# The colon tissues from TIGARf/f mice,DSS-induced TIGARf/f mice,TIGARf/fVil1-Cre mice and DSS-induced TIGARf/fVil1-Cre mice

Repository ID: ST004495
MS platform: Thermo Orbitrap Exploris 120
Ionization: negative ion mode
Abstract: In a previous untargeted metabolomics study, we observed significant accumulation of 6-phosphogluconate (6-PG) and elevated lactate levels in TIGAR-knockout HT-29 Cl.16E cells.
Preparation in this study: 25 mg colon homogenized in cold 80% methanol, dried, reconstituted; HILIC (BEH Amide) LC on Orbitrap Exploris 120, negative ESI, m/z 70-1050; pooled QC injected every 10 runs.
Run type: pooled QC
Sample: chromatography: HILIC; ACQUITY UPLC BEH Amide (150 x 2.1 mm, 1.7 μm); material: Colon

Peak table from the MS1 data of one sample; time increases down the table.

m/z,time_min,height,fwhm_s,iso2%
396.2472,0.89,1.7e5,3,-
659.1657,0.90,6.8e5,2,-
178.8804,0.90,5.6e5,2,-
367.2153,0.90,4.6e5,1,-
646.3472,0.90,4.3e5,1,-
662.1401,0.90,4.0e5,1,-
239.8866,0.90,3.2e5,1,-
346.1767,0.90,3.1e5,1,-
461.2732,0.90,3.0e5,2,-
190.8839,0.90,1.6e5,1,-
595.1536,0.90,8.6e5,1,-
598.1279,0.90,3.1e5,1,-
569.4364,0.90,2.0e5,1,-
180.8786,0.90,2.0e5,2,-
407.2950,0.91,1.1e6,1,-
531.1410,0.91,9.1e5,1,-
436.9513,0.91,7.3e5,1,-
297.0471,0.91,7.3e5,2,-
472.9098,0.91,6.8e5,1,55
395.2437,0.91,6.8e5,3,-
496.9723,0.91,6.5e5,1,-
580.3390,0.91,6.2e5,1,-
498.9697,0.91,6.0e5,1,-
438.9482,0.91,6.0e5,1,-
470.9125,0.91,5.8e5,1,-
535.9060,0.91,5.1e5,2,-
435.2029,0.91,5.0e5,1,-
530.9339,0.91,4.8e5,1,-
678.2963,0.91,4.8e5,1,-
549.9213,0.91,4.6e5,1,-
486.9256,0.91,4.3e5,1,-
499.9474,0.91,4.1e5,1,-
546.9467,0.91,4.1e5,1,-
544.9492,0.91,3.8e5,1,-
512.9857,0.91,3.7e5,1,-
510.9879,0.91,3.6e5,1,-
532.9306,0.91,3.5e5,1,-
547.9244,0.91,3.5e5,1,-
465.0087,0.91,3.4e5,1,-
698.2864,0.91,3.2e5,1,-
440.9462,0.91,3.2e5,1,-
506.8705,0.91,3.1e5,1,-
452.9638,0.91,3.0e5,1,-
484.9287,0.91,3.0e5,1,-
537.9024,0.91,2.9e5,1,-
515.9606,0.91,2.8e5,1,-
434.9539,0.91,2.8e5,1,-
558.9652,0.91,2.7e5,1,-
520.8866,0.91,2.6e5,1,-
508.8674,0.91,2.4e5,1,-
560.9629,0.91,2.4e5,1,-
597.8983,0.91,2.3e5,2,-
534.9281,0.91,2.3e5,1,-
585.8788,0.91,2.3e5,1,-
404.9870,0.91,2.3e5,1,-
563.9372,0.91,2.3e5,1,-
567.8696,0.91,2.2e5,1,-
551.9185,0.91,2.2e5,1,-
513.9635,0.91,2.2e5,1,-
450.9675,0.91,2.2e5,1,-
314.0782,0.91,2.1e5,1,-
561.9412,0.91,2.0e5,1,-
554.3366,0.91,2.0e5,1,-
548.9447,0.91,2.0e5,1,-
566.8918,0.91,1.8e5,1,-
595.9017,0.91,1.7e5,1,-
237.1166,0.91,1.7e5,1,-
599.8948,0.91,1.6e5,1,-
479.0247,0.91,1.6e5,1,-
271.9406,0.91,1.4e5,2,-
422.9353,0.91,8.8e5,1,-
458.8938,0.91,8.6e5,1,-
424.9328,0.91,7.8e5,1,-
410.9169,0.91,7.1e5,1,-
456.8970,0.91,7.0e5,1,-
482.9570,0.91,5.4e5,1,-
484.9540,0.91,5.4e5,1,-
475.3098,0.91,5.1e5,1,-
460.8906,0.91,4.6e5,1,-
463.0114,0.91,4.3e5,1,-
533.9088,0.91,4.3e5,1,-
426.9297,0.91,4.2e5,1,-
518.9151,0.91,4.2e5,1,-
468.9411,0.91,4.0e5,1,-
487.9286,0.91,3.9e5,1,-
519.8925,0.91,3.8e5,1,-
454.8999,0.91,3.6e5,1,-
448.9959,0.91,3.6e5,1,-
486.9508,0.91,3.6e5,1,-
420.9384,0.91,3.5e5,1,-
406.9232,0.91,3.3e5,1,-
523.8866,0.91,3.2e5,1,-
501.9444,0.91,3.2e5,2,-
569.8665,0.91,3.0e5,1,-
492.8550,0.91,3.0e5,1,-
516.9180,0.91,2.9e5,1,-
480.9600,0.91,2.6e5,1,-
571.8631,0.91,2.2e5,1,-
503.9414,0.91,2.2e5,1,-
758.4384,0.91,2.1e5,1,-
